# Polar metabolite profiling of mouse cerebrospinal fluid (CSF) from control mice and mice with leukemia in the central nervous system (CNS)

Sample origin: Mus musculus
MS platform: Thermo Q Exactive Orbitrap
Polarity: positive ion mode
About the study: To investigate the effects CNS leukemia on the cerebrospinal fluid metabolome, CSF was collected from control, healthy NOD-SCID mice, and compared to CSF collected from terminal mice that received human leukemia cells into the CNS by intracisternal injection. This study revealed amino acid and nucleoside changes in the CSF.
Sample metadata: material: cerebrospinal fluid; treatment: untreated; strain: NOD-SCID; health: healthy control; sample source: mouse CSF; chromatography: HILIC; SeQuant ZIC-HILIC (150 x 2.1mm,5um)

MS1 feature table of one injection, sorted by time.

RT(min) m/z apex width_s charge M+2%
9.23 91.697 1.9e5 10 - -
9.26 169.058 2.5e6 14 - -
9.26 130.089 1.8e6 19 - -
9.26 130.009 1.5e6 13 - -
9.26 147.086 1.1e6 16 - -
9.26 130.086 8.6e5 62 - -
9.26 251.102 8.3e5 38 - -
9.26 100.087 6.0e5 41 - -
9.26 80.049 5.9e5 25 - -
9.26 119.089 3.5e5 80 - -
9.26 130.032 3.5e5 13 - -
9.26 72.044 3.4e5 11 - -
9.26 82.065 2.6e5 14 - -
9.29 230.113 1.4e6 11 - -
9.29 293.145 5.6e5 14 - -
9.29 161.128 4.3e5 16 - -
9.29 215.081 4.0e5 24 - -
9.29 180.065 3.4e5 10 - -
9.29 112.047 2.5e5 10 - -
9.31 147.084 2.7e6 16 1 35
9.31 236.076 2.3e6 16 - -
9.31 130.056 2.2e6 16 - -
9.31 147.027 1.8e6 14 - -
9.31 304.113 1.5e6 13 - -
9.31 128.071 1.2e6 40 - -
9.31 191.081 8.1e5 83 - -
9.31 147.088 7.5e5 17 - -
9.31 270.096 6.0e5 49 - -
9.31 162.055 4.4e5 22 - -
9.31 125.107 3.5e5 416 - -
9.31 102.053 3.4e5 17 - -
9.31 75.093 2.3e5 16 - -
9.34 190.118 2.0e6 16 - -
9.34 147.030 1.9e6 17 - -
9.34 130.011 1.7e6 14 - -
9.34 219.061 1.1e6 11 - -
9.34 201.050 1.0e6 14 - -
9.34 211.107 5.5e5 35 - -
9.34 135.055 5.1e5 80 - -
9.34 147.097 4.8e5 13 - -
9.34 152.070 3.7e5 24 - -
9.37 167.048 6.7e5 11 - -
9.37 127.087 6.3e5 32 - -
9.37 84.064 4.0e5 37 - -
9.37 551.237 3.7e5 10 - -
9.37 231.076 3.6e5 27 - -
9.37 250.117 2.4e5 8 - -
9.39 170.044 1.0e6 30 - -
9.39 302.086 1.0e6 16 - -
9.39 251.123 3.2e5 16 - -
9.42 133.060 1.0e6 13 - -
9.42 110.060 7.3e5 43 - -
9.42 342.139 7.0e5 5 - -
9.42 208.060 4.2e5 64 - -
9.42 408.149 3.5e5 21 - -
9.42 361.056 3.4e5 6 - -
9.42 458.149 3.2e5 18 - -
9.42 444.112 2.6e5 13 - -
9.42 281.061 2.5e5 10 - -
9.45 140.126 5.6e5 457 - -
9.45 187.071 5.6e5 33 - -
9.45 219.133 5.0e5 13 - -
9.45 246.108 4.9e5 30 - -
9.45 442.097 4.1e5 13 - -
9.45 298.091 3.9e5 13 - -
9.45 146.165 3.2e5 10 - -
9.45 199.071 3.2e5 64 - -
9.45 396.149 2.6e5 10 - -
9.45 361.075 2.6e5 29 - -
9.47 363.091 2.3e6 25 1 -
9.47 96.044 1.3e6 18 - -
9.47 127.039 9.5e5 29 - -
9.47 319.149 8.6e5 14 - -
9.47 291.081 8.4e5 24 - -
9.47 167.154 8.3e5 508 - -
9.47 122.060 4.2e5 53 - -
9.47 189.066 4.1e5 161 - -
9.47 177.039 4.0e5 8 - -
9.47 237.086 2.6e5 16 - -
9.47 349.076 2.3e5 11 - -
9.50 342.102 1.0e6 19 - -
9.50 140.070 4.4e5 25 - -
9.50 287.123 2.3e5 19 - -
9.50 125.076 2.1e5 10 - -
9.52 223.092 5.0e5 21 - -
9.52 162.067 3.5e5 11 - -
9.55 245.076 2.3e6 16 1 -
9.55 393.102 1.4e6 38 - -
9.55 370.145 7.4e5 10 - -
9.55 237.107 6.2e5 32 - -
9.55 115.039 6.2e5 16 - -
9.55 285.068 5.5e5 11 - -
9.55 228.050 4.6e5 35 - -
9.55 112.087 3.1e5 22 - -
9.55 204.134 2.9e5 14 - -
9.55 97.028 2.9e5 13 - -
9.55 100.039 2.9e5 8 - -
9.55 306.117 2.8e5 16 - -
9.55 320.108 2.8e5 13 - -
9.55 187.107 2.7e5 32 - -
